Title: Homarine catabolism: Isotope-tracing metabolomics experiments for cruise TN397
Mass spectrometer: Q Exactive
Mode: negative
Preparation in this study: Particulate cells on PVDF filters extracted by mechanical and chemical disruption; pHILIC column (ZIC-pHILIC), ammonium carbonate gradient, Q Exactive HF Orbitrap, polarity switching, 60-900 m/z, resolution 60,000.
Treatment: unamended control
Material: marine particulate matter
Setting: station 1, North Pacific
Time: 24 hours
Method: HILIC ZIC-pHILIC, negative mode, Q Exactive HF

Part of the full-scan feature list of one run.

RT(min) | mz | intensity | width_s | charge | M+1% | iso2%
2.77 | 156.056 | 1.1e5 | 24 | - | - | -
2.77 | 228.089 | 6.2e4 | 29 | - | - | -
2.77 | 93.028 | 5.5e4 | 31 | - | - | -
2.77 | 560.876 | 5.3e4 | 5 | - | - | -
2.78 | 182.046 | 4.7e4 | 6 | - | - | -
2.80 | 95.975 | 5.6e4 | 9 | - | - | -
2.80 | 265.130 | 5.0e4 | 10 | - | - | -
2.81 | 61.001 | 2.1e5 | 7 | - | - | -
2.81 | 129.030 | 5.5e4 | 18 | - | - | -
2.81 | 137.054 | 4.4e4 | 12 | - | - | -
2.83 | 61.027 | 9.9e4 | 18 | - | - | -
2.83 | 155.035 | 8.9e4 | 15 | - | - | -
2.83 | 110.071 | 5.9e4 | 19 | - | - | -
2.83 | 97.003 | 4.7e4 | 8 | - | - | -
2.85 | 213.089 | 1.1e5 | 25 | - | - | -
2.85 | 132.039 | 5.8e4 | 22 | - | - | -
2.85 | 124.059 | 4.2e4 | 7 | - | - | -
2.86 | 135.055 | 1.8e5 | 20 | - | - | -
2.86 | 83.043 | 7.7e4 | 29 | - | - | -
2.86 | 237.089 | 5.3e4 | 6 | - | - | -
2.88 | 80.024 | 9.2e4 | 19 | - | - | -
2.88 | 110.024 | 6.4e4 | 10 | - | - | -
2.88 | 90.970 | 6.1e4 | 9 | - | - | -
2.88 | 61.008 | 4.8e4 | 11 | - | - | -
2.89 | 72.992 | 9.0e4 | 40 | - | - | -
2.89 | 151.039 | 5.6e4 | 16 | - | - | -
2.89 | 137.071 | 5.1e4 | 24 | - | - | -
2.89 | 114.055 | 4.0e4 | 27 | - | - | -
2.91 | 176.057 | 5.3e4 | 8 | - | - | -
2.91 | 243.100 | 4.8e4 | 15 | - | - | -
2.92 | 191.093 | 9.1e4 | 27 | - | - | -
2.92 | 146.046 | 7.1e4 | 6 | - | - | -
2.92 | 103.029 | 6.0e4 | 17 | - | - | -
2.92 | 239.140 | 5.6e4 | 19 | - | - | -
2.92 | 215.009 | 5.5e4 | 8 | - | - | -
2.92 | 230.105 | 5.5e4 | 23 | - | - | -
2.92 | 132.019 | 5.4e4 | 9 | - | - | -
2.94 | 99.044 | 4.9e4 | 14 | - | - | -
2.95 | 93.019 | 5.1e4 | 17 | - | - | -
2.95 | 123.909 | 4.5e4 | 14 | - | - | -
2.97 | 61.037 | 7.8e4 | 17 | - | - | -
2.98 | 114.935 | 1.7e5 | 5 | - | - | -
3.00 | 61.027 | 1.1e5 | 10 | - | - | -
3.00 | 133.991 | 1.0e5 | 19 | - | - | -
3.01 | 99.008 | 6.2e4 | 18 | - | - | -
3.01 | 128.034 | 6.0e4 | 19 | - | - | -
3.04 | 117.045 | 8.3e4 | 25 | - | - | -
3.04 | 82.960 | 8.2e4 | 91 | - | - | -
3.04 | 108.044 | 5.8e4 | 11 | - | - | -
3.04 | 88.039 | 5.8e4 | 76 | - | - | -
3.04 | 99.055 | 5.5e4 | 12 | - | - | -
3.06 | 146.035 | 1.3e5 | 31 | - | - | -
3.06 | 213.089 | 8.7e4 | 10 | - | - | -
3.06 | 311.169 | 5.4e4 | 42 | - | - | -
3.06 | 143.070 | 4.2e4 | 12 | - | - | -
3.07 | 208.110 | 7.0e4 | 22 | - | - | -
3.07 | 124.058 | 4.3e4 | 10 | - | - | -
3.09 | 196.062 | 7.3e4 | 53 | - | - | -
3.09 | 239.113 | 4.8e4 | 68 | - | - | -
3.10 | 117.928 | 4.3e4 | 5 | - | - | -
3.12 | 91.039 | 6.6e4 | 24 | - | - | -
3.12 | 90.970 | 5.6e4 | 16 | - | - | -
3.13 | 239.140 | 6.7e4 | 14 | - | - | -
3.13 | 248.766 | 4.1e4 | 16 | - | - | -
3.16 | 61.002 | 2.9e5 | 5 | - | - | -
3.16 | 119.048 | 6.3e4 | 7 | - | - | -
3.16 | 132.019 | 4.9e4 | 9 | - | - | -
3.18 | 96.984 | 6.9e4 | 16 | - | - | -
3.18 | 78.918 | 6.5e4 | 77 | - | - | -
3.18 | 238.128 | 5.3e4 | 23 | - | - | -
3.20 | 136.990 | 8.4e4 | 16 | - | - | -
3.21 | 161.083 | 1.6e5 | 25 | - | - | -
3.21 | 189.089 | 4.8e4 | 9 | - | - | -
3.23 | 61.115 | 2.7e5 | 18 | - | - | -
3.23 | 213.089 | 8.5e4 | 7 | - | - | -
3.23 | 229.084 | 4.1e4 | 6 | - | - | -
3.24 | 93.028 | 7.7e4 | 9 | - | - | -
3.26 | 114.935 | 1.5e5 | 8 | - | - | -
3.29 | 108.019 | 3.8e5 | 5 | - | - | -
3.29 | 138.066 | 3.7e5 | 38 | - | - | -
3.29 | 135.067 | 3.6e5 | 4 | - | - | -
3.29 | 108.056 | 3.5e5 | 17 | - | - | -
3.29 | 69.008 | 3.3e5 | 6 | - | - | -
3.29 | 84.019 | 3.1e5 | 4 | - | - | -
3.29 | 177.078 | 2.9e5 | 18 | - | - | -
3.29 | 125.035 | 2.6e5 | 20 | - | - | -
3.29 | 134.071 | 2.3e5 | 36 | - | - | -
3.29 | 94.040 | 2.2e5 | 4 | - | - | -
3.29 | 179.057 | 2.1e5 | 6 | - | - | -
3.29 | 113.035 | 2.1e5 | 6 | - | - | -
3.29 | 112.051 | 1.9e5 | 5 | - | - | -
3.29 | 98.035 | 1.9e5 | 4 | - | - | -
3.29 | 126.066 | 1.7e5 | 3 | - | - | -
3.29 | 151.062 | 1.7e5 | 4 | - | - | -
3.29 | 140.046 | 1.7e5 | 5 | - | - | -
3.29 | 112.039 | 1.6e5 | 4 | - | - | -
3.29 | 127.050 | 1.5e5 | 4 | - | - | -
3.29 | 120.019 | 1.5e5 | 4 | - | - | -
3.29 | 154.061 | 1.4e5 | 4 | - | - | -
3.29 | 139.050 | 1.4e5 | 4 | - | - | -
3.29 | 202.073 | 1.3e5 | 9 | - | - | -
3.29 | 164.046 | 1.2e5 | 17 | - | - | -
3.29 | 137.046 | 1.2e5 | 11 | - | - | -
3.29 | 96.008 | 1.2e5 | 38 | - | - | -
3.29 | 96.044 | 9.2e4 | 7 | - | - | -
3.29 | 115.050 | 9.0e4 | 14 | - | - | -
3.29 | 93.019 | 9.0e4 | 15 | - | - | -
3.29 | 199.073 | 8.8e4 | 14 | - | - | -
3.29 | 68.024 | 8.4e4 | 9 | - | - | -
3.29 | 101.035 | 8.1e4 | 13 | - | - | -
3.29 | 125.071 | 8.1e4 | 6 | - | - | -
3.29 | 119.035 | 7.7e4 | 34 | - | - | -
3.29 | 96.019 | 7.3e4 | 13 | - | - | -
3.29 | 146.054 | 6.9e4 | 42 | - | - | -
3.29 | 137.071 | 6.2e4 | 11 | - | - | -
3.29 | 121.059 | 6.0e4 | 27 | - | - | -
3.29 | 141.066 | 5.8e4 | 12 | - | - | -
3.29 | 182.047 | 5.4e4 | 10 | - | - | -
3.29 | 201.089 | 5.2e4 | 12 | - | - | -
3.29 | 117.091 | 5.0e4 | 11 | - | - | -
3.29 | 205.073 | 4.8e4 | 8 | - | - | -
3.29 | 127.039 | 4.5e4 | 7 | - | - | -
3.30 | 164.082 | 1.2e5 | 10 | - | - | -
3.30 | 227.105 | 4.0e4 | 6 | - | - | -
3.32 | 187.073 | 5.6e4 | 35 | - | - | -
3.33 | 293.176 | 7.8e4 | 32 | - | - | -
3.33 | 186.113 | 6.3e4 | 9 | - | - | -
3.33 | 114.055 | 4.9e4 | 6 | - | - | -
3.33 | 211.073 | 4.8e4 | 6 | - | - | -
3.35 | 226.939 | 4.3e4 | 23 | - | - | -
3.36 | 213.089 | 9.6e4 | 9 | - | - | -
3.36 | 93.000 | 5.5e4 | 29 | - | - | -
3.38 | 137.035 | 3.5e5 | 25 | - | - | -
3.38 | 150.030 | 8.1e4 | 15 | - | - | -
3.38 | 237.089 | 6.4e4 | 34 | - | - | -
3.38 | 200.057 | 6.3e4 | 6 | - | - | -
3.38 | 189.089 | 4.6e4 | 5 | - | - | -
3.39 | 222.970 | 4.8e4 | 17 | - | - | -
3.39 | 109.941 | 4.6e4 | 8 | - | - | -
3.41 | 93.045 | 1.9e5 | 26 | - | - | -
3.41 | 208.110 | 4.6e4 | 6 | - | - | -
3.42 | 228.070 | 5.4e4 | 7 | - | - | -
3.44 | 99.008 | 5.2e4 | 9 | - | - | -
3.45 | 117.091 | 7.5e4 | 9 | - | - | -
3.45 | 94.037 | 5.8e4 | 13 | - | - | -
3.45 | 165.041 | 4.4e4 | 13 | - | - | -
3.47 | 206.046 | 4.9e4 | 14 | - | - | -
3.48 | 117.045 | 8.9e4 | 6 | - | - | -
3.48 | 176.082 | 7.9e4 | 28 | - | - | -
3.48 | 191.056 | 7.0e4 | 16 | - | - | -
3.48 | 110.071 | 6.9e4 | 7 | - | - | -
3.48 | 203.093 | 5.5e4 | 6 | - | - | -
3.48 | 123.030 | 5.2e4 | 16 | - | - | -
3.48 | 123.910 | 4.0e4 | 8 | - | - | -
3.51 | 121.029 | 2.0e5 | 105 | - | - | -
3.53 | 98.966 | 4.0e5 | 20 | - | - | -
3.53 | 121.059 | 1.2e5 | 5 | - | - | -
3.53 | 239.140 | 6.2e4 | 20 | - | - | -
3.53 | 201.089 | 5.3e4 | 14 | - | - | -
3.54 | 110.975 | 2.0e5 | 14 | - | - | -
3.56 | 96.976 | 2.2e5 | 53 | - | - | -
3.56 | 146.054 | 4.8e4 | 10 | - | - | -
3.58 | 139.937 | 5.1e4 | 6 | - | - | -
3.58 | 160.972 | 5.0e4 | 7 | - | - | -
3.59 | 284.268 | 1.3e5 | 61 | - | - | -
3.59 | 93.000 | 6.7e4 | 22 | - | - | -
3.59 | 238.128 | 4.5e4 | 6 | - | - | -
3.61 | 122.024 | 1.0e5 | 25 | - | - | -
3.61 | 221.155 | 5.7e4 | 53 | - | - | -
3.61 | 134.894 | 4.8e4 | 22 | - | - | -
3.62 | 61.036 | 1.1e5 | 32 | - | - | -
3.64 | 91.039 | 6.3e4 | 25 | - | - | -
3.64 | 200.057 | 5.3e4 | 11 | - | - | -
3.65 | 82.953 | 3.9e5 | 10 | - | - | -
3.65 | 61.002 | 2.5e5 | 4 | - | - | -
3.65 | 249.970 | 2.1e5 | 304 | - | - | -
3.65 | 61.004 | 7.2e4 | 15 | - | - | -
3.65 | 107.049 | 6.5e4 | 17 | - | - | -
3.65 | 115.006 | 4.4e4 | 14 | - | - | -
3.65 | 165.040 | 4.0e4 | 10 | - | - | -
3.67 | 84.950 | 1.5e5 | 10 | - | - | -
3.68 | 203.093 | 8.0e4 | 14 | - | - | -
3.68 | 68.024 | 6.1e4 | 6 | - | - | -
3.68 | 119.048 | 5.7e4 | 30 | - | - | -
3.70 | 100.003 | 6.9e4 | 56 | - | - | -
3.70 | 101.035 | 5.9e4 | 34 | - | - | -
3.70 | 311.169 | 5.6e4 | 5 | - | - | -
3.71 | 248.766 | 6.9e4 | 15 | - | - | -
3.73 | 155.001 | 1.0e5 | 12 | - | - | -
3.73 | 336.328 | 7.1e4 | 82 | - | - | -
3.73 | 88.987 | 4.9e4 | 24 | - | - | -
3.76 | 115.039 | 2.0e5 | 46 | - | - | -
3.76 | 193.073 | 4.3e4 | 13 | - | - | -
3.77 | 103.039 | 1.7e5 | 19 | - | - | -
3.77 | 138.030 | 1.2e5 | 14 | - | - | -
3.77 | 139.006 | 6.5e4 | 22 | - | - | -
3.79 | 101.060 | 3.1e5 | 83 | - | - | -
3.79 | 213.089 | 9.5e4 | 4 | - | - | -
3.79 | 82.048 | 5.0e4 | 5 | - | - | -
3.80 | 61.027 | 8.2e4 | 5 | - | - | -
3.82 | 173.083 | 3.0e5 | 16 | - | - | -
3.82 | 142.040 | 1.3e5 | 31 | - | - | -
3.82 | 196.062 | 1.0e5 | 7 | - | - | -
3.82 | 176.082 | 9.5e4 | 7 | - | - | -
3.82 | 94.004 | 9.4e4 | 10 | - | - | -
3.82 | 147.030 | 9.4e4 | 17 | - | - | -
3.82 | 211.073 | 8.7e4 | 39 | - | - | -
3.82 | 239.106 | 8.1e4 | 111 | - | - | -
3.82 | 79.956 | 7.6e4 | 47 | - | - | -
3.82 | 134.046 | 7.6e4 | 34 | - | - | -
3.82 | 189.089 | 7.4e4 | 15 | - | - | -
3.82 | 178.062 | 7.2e4 | 26 | - | - | -
3.82 | 243.100 | 6.8e4 | 26 | - | - | -
3.82 | 87.019 | 6.6e4 | 20 | - | - | -
3.82 | 110.071 | 5.9e4 | 24 | - | - | -
3.82 | 218.104 | 5.8e4 | 8 | - | - | -
3.82 | 176.094 | 5.4e4 | 14 | - | - | -
3.82 | 149.054 | 5.3e4 | 13 | - | - | -
3.82 | 224.094 | 5.3e4 | 5 | - | - | -
3.83 | 162.067 | 2.8e5 | 45 | - | - | -
3.83 | 177.078 | 2.8e5 | 42 | - | - | -
3.83 | 87.008 | 2.4e5 | 36 | - | - | -
3.83 | 121.040 | 2.3e5 | 31 | - | - | -
3.83 | 135.055 | 1.6e5 | 15 | - | - | -
3.83 | 184.062 | 1.3e5 | 11 | - | - | -
3.83 | 213.089 | 1.2e5 | 8 | - | - | -
3.83 | 117.020 | 1.2e5 | 11 | - | - | -
3.83 | 188.057 | 9.3e4 | 38 | - | - | -
3.83 | 169.051 | 8.9e4 | 12 | - | - | -
3.83 | 197.082 | 8.3e4 | 15 | - | - | -
3.83 | 112.039 | 8.1e4 | 10 | - | - | -
3.83 | 149.082 | 8.0e4 | 30 | - | - | -
3.83 | 93.019 | 7.5e4 | 36 | - | - | -
3.83 | 68.024 | 6.6e4 | 7 | - | - | -
3.83 | 144.975 | 6.2e4 | 33 | - | - | -
3.83 | 154.061 | 6.1e4 | 10 | - | - | -
3.83 | 249.098 | 6.1e4 | 6 | - | - | -
3.85 | 149.046 | 2.4e5 | 48 | - | - | -
3.85 | 137.046 | 9.1e4 | 13 | - | - | -
3.85 | 110.024 | 7.9e4 | 13 | - | - | -
3.85 | 124.059 | 7.5e4 | 16 | - | - | -
3.85 | 205.073 | 7.4e4 | 6 | - | - | -
3.85 | 179.057 | 7.4e4 | 11 | - | - | -
3.85 | 108.045 | 7.3e4 | 5 | - | - | -
3.85 | 229.084 | 6.9e4 | 8 | - | - | -
3.85 | 227.105 | 6.5e4 | 20 | - | - | -
3.85 | 159.030 | 5.6e4 | 8 | - | - | -
3.85 | 200.057 | 5.2e4 | 15 | - | - | -
3.85 | 135.019 | 4.2e4 | 10 | - | - | -
3.86 | 96.976 | 2.4e5 | 19 | - | - | -
3.86 | 151.051 | 4.8e4 | 17 | - | - | -
3.86 | 187.098 | 4.4e4 | 14 | - | - | -
3.88 | 207.088 | 5.1e4 | 14 | - | - | -
3.88 | 113.023 | 4.9e4 | 8 | - | - | -
3.89 | 83.043 | 8.2e4 | 16 | - | - | -
3.91 | 117.091 | 5.4e4 | 15 | - | - | -
3.91 | 226.934 | 5.2e4 | 16 | - | - | -
3.91 | 241.084 | 4.8e4 | 12 | - | - | -
3.91 | 108.032 | 4.6e4 | 10 | - | - | -
3.94 | 61.002 | 1.8e5 | 8 | - | - | -
3.94 | 215.092 | 1.5e5 | 5 | - | - | -
3.94 | 119.035 | 8.5e4 | 50 | - | - | -
3.94 | 122.054 | 5.1e4 | 14 | - | - | -
3.94 | 134.894 | 5.0e4 | 12 | - | - | -
3.96 | 98.966 | 3.7e5 | 78 | - | - | -
3.96 | 191.093 | 1.1e5 | 30 | - | - | -
3.96 | 211.097 | 1.1e5 | 7 | - | - | -
3.96 | 213.089 | 8.7e4 | 5 | - | - | -
3.96 | 171.138 | 7.5e4 | 47 | - | - | -
3.96 | 218.105 | 7.4e4 | 7 | - | - | -
3.96 | 201.089 | 6.7e4 | 20 | - | - | -
3.96 | 176.057 | 6.5e4 | 20 | - | - | -
3.96 | 137.054 | 4.4e4 | 16 | - | - | -
3.97 | 207.066 | 2.7e5 | 7 | - | - | -
3.99 | 170.046 | 6.5e4 | 9 | - | - | -
3.99 | 238.127 | 5.7e4 | 9 | - | - | -
3.99 | 147.056 | 5.1e4 | 23 | - | - | -
3.99 | 151.070 | 4.5e4 | 9 | - | - | -
3.99 | 123.958 | 4.2e4 | 28 | - | - | -
4.02 | 94.040 | 1.3e5 | 48 | - | - | -
4.02 | 125.071 | 7.5e4 | 39 | - | - | -
4.02 | 203.093 | 7.5e4 | 11 | - | - | -
4.03 | 248.766 | 6.4e4 | 17 | - | - | -
4.03 | 134.054 | 5.6e4 | 25 | - | - | -
4.03 | 131.043 | 5.6e4 | 35 | - | - | -
4.03 | 114.055 | 4.3e4 | 11 | - | - | -
4.05 | 84.019 | 1.7e5 | 51 | - | - | -
4.05 | 249.098 | 5.3e4 | 8 | - | - | -
4.08 | 196.062 | 9.7e4 | 27 | - | - | -
4.08 | 191.057 | 6.2e4 | 41 | - | - | -
4.09 | 119.060 | 2.0e5 | 42 | - | - | -
4.09 | 188.093 | 1.3e5 | 30 | - | - | -
4.09 | 80.024 | 9.3e4 | 40 | - | - | -
4.09 | 146.054 | 9.0e4 | 26 | - | - | -
4.09 | 93.028 | 8.0e4 | 47 | - | - | -
4.09 | 228.089 | 7.2e4 | 48 | - | - | -
4.09 | 108.032 | 6.7e4 | 8 | - | - | -
4.09 | 132.039 | 4.5e4 | 5 | - | - | -
4.11 | 208.110 | 7.4e4 | 26 | - | - | -
4.11 | 229.084 | 4.4e4 | 7 | - | - | -
4.11 | 199.062 | 4.1e4 | 8 | - | - | -
4.12 | 211.912 | 5.4e4 | 9 | - | - | -
4.15 | 61.036 | 1.1e5 | 18 | - | - | -
4.15 | 143.035 | 8.4e4 | 26 | - | - | -
4.15 | 139.937 | 7.6e4 | 12 | - | - | -
4.15 | 88.987 | 6.5e4 | 18 | - | - | -
4.15 | 94.037 | 5.2e4 | 16 | - | - | -
4.15 | 176.093 | 4.6e4 | 25 | - | - | -
4.17 | 170.996 | 1.0e5 | 48 | - | - | -
4.18 | 84.044 | 1.1e5 | 16 | - | - | -
4.20 | 73.016 | 1.1e5 | 52 | - | - | -
4.20 | 79.029 | 1.1e5 | 11 | - | - | -
4.20 | 112.051 | 9.9e4 | 26 | - | - | -
4.20 | 199.073 | 9.1e4 | 48 | - | - | -
4.20 | 146.046 | 8.9e4 | 16 | - | - | -
4.20 | 293.176 | 7.6e4 | 57 | - | - | -
4.20 | 239.140 | 7.1e4 | 44 | - | - | -
4.20 | 100.003 | 6.4e4 | 13 | - | - | -
4.20 | 172.051 | 4.8e4 | 5 | - | - | -
4.20 | 223.073 | 4.5e4 | 7 | - | - | -
4.21 | 146.071 | 2.9e5 | 42 | - | - | -
4.21 | 174.078 | 1.9e5 | 7 | - | - | -
4.21 | 216.089 | 1.2e5 | 46 | - | - | -
4.21 | 210.078 | 1.1e5 | 31 | - | - | -
4.21 | 134.059 | 1.0e5 | 12 | - | - | -
4.21 | 155.035 | 8.4e4 | 46 | - | - | -
4.21 | 68.024 | 7.6e4 | 23 | - | - | -
4.21 | 137.071 | 6.9e4 | 37 | - | - | -
4.21 | 116.933 | 6.5e4 | 24 | - | - | -
4.21 | 237.089 | 5.4e4 | 33 | - | - | -
4.21 | 124.059 | 4.1e4 | 9 | - | - | -
4.23 | 89.013 | 2.5e5 | 48 | - | - | -
4.23 | 206.047 | 6.0e4 | 11 | - | - | -
4.23 | 144.974 | 5.8e4 | 12 | - | - | -
4.23 | 241.085 | 5.4e4 | 9 | - | - | -
4.23 | 131.043 | 5.3e4 | 7 | - | - | -
4.24 | 61.998 | 1.6e5 | 139 | - | - | -
4.24 | 61.004 | 9.9e4 | 17 | - | - | -
4.24 | 74.993 | 7.0e4 | 18 | - | - | -
4.24 | 91.039 | 5.4e4 | 8 | - | - | -
4.24 | 103.029 | 4.3e4 | 6 | - | - | -
4.26 | 116.927 | 2.1e5 | 36 | - | - | -
4.26 | 205.159 | 1.6e5 | 156 | - | - | -
4.26 | 182.996 | 6.7e4 | 18 | - | - | -
4.26 | 134.054 | 5.8e4 | 14 | - | - | -
4.26 | 238.128 | 4.9e4 | 9 | - | - | -
4.27 | 218.105 | 6.9e4 | 16 | - | - | -
4.27 | 112.014 | 5.6e4 | 13 | - | - | -
4.29 | 61.043 | 5.2e4 | 16 | - | - | -
4.29 | 109.941 | 4.1e4 | 6 | - | - | -
4.30 | 200.057 | 6.6e4 | 12 | - | - | -
4.30 | 139.062 | 6.2e4 | 11 | - | - | -
4.30 | 160.070 | 6.0e4 | 6 | - | - | -
4.30 | 115.014 | 6.0e4 | 6 | - | - | -
4.30 | 154.061 | 5.7e4 | 8 | - | - | -
4.30 | 97.003 | 5.6e4 | 10 | - | - | -
4.30 | 239.113 | 4.2e4 | 21 | - | - | -
4.32 | 336.327 | 7.0e4 | 9 | - | - | -
4.32 | 99.044 | 5.8e4 | 5 | - | - | -
4.32 | 123.960 | 4.4e4 | 9 | - | - | -
4.34 | 227.202 | 6.0e4 | 13 | - | - | -
4.34 | 116.034 | 5.2e4 | 5 | - | - | -
4.35 | 101.035 | 6.3e4 | 16 | - | - | -
4.35 | 158.934 | 5.3e4 | 13 | - | - | -
4.35 | 248.901 | 4.6e4 | 6 | - | - | -
4.37 | 116.933 | 6.9e4 | 8 | - | - | -
4.37 | 137.046 | 6.0e4 | 15 | - | - | -
4.37 | 115.003 | 4.8e4 | 29 | - | - | -
4.38 | 174.067 | 8.7e4 | 17 | - | - | -
4.38 | 132.019 | 5.2e4 | 15 | - | - | -
4.38 | 77.968 | 5.2e4 | 9 | - | - | -
4.38 | 148.070 | 4.6e4 | 7 | - | - | -
4.40 | 115.029 | 1.2e5 | 8 | - | - | -
4.40 | 230.105 | 7.8e4 | 20 | - | - | -
4.40 | 158.035 | 7.2e4 | 14 | - | - | -
4.40 | 132.039 | 6.0e4 | 14 | - | - | -
4.40 | 243.100 | 5.3e4 | 10 | - | - | -
4.40 | 147.055 | 5.2e4 | 13 | - | - | -
4.40 | 123.030 | 5.1e4 | 4 | - | - | -
4.40 | 110.071 | 5.0e4 | 12 | - | - | -
4.40 | 170.046 | 4.6e4 | 6 | - | - | -
4.41 | 150.030 | 8.2e4 | 18 | - | - | -
4.41 | 117.045 | 7.5e4 | 33 | - | - | -
4.41 | 125.071 | 7.0e4 | 10 | - | - | -
4.43 | 61.036 | 1.4e5 | 17 | - | - | -
4.43 | 61.037 | 9.6e4 | 10 | - | - | -
4.43 | 169.051 | 9.3e4 | 6 | - | - | -
4.43 | 74.993 | 7.6e4 | 14 | - | - | -
4.44 | 139.937 | 7.5e4 | 13 | - | - | -
4.44 | 147.030 | 6.6e4 | 20 | - | - | -
4.44 | 221.155 | 4.9e4 | 10 | - | - | -
4.46 | 61.998 | 1.1e5 | 10 | - | - | -
4.46 | 119.048 | 4.2e4 | 9 | - | - | -
4.49 | 90.970 | 4.2e4 | 8 | - | - | -
4.50 | 61.978 | 1.0e5 | 16 | - | - | -
4.50 | 181.937 | 7.9e4 | 13 | - | - | -
4.53 | 100.984 | 1.7e5 | 86 | - | - | -
4.55 | 115.006 | 5.4e4 | 26 | - | - | -
4.55 | 93.019 | 4.5e4 | 8 | - | - | -
4.56 | 129.018 | 1.1e5 | 11 | - | - | -
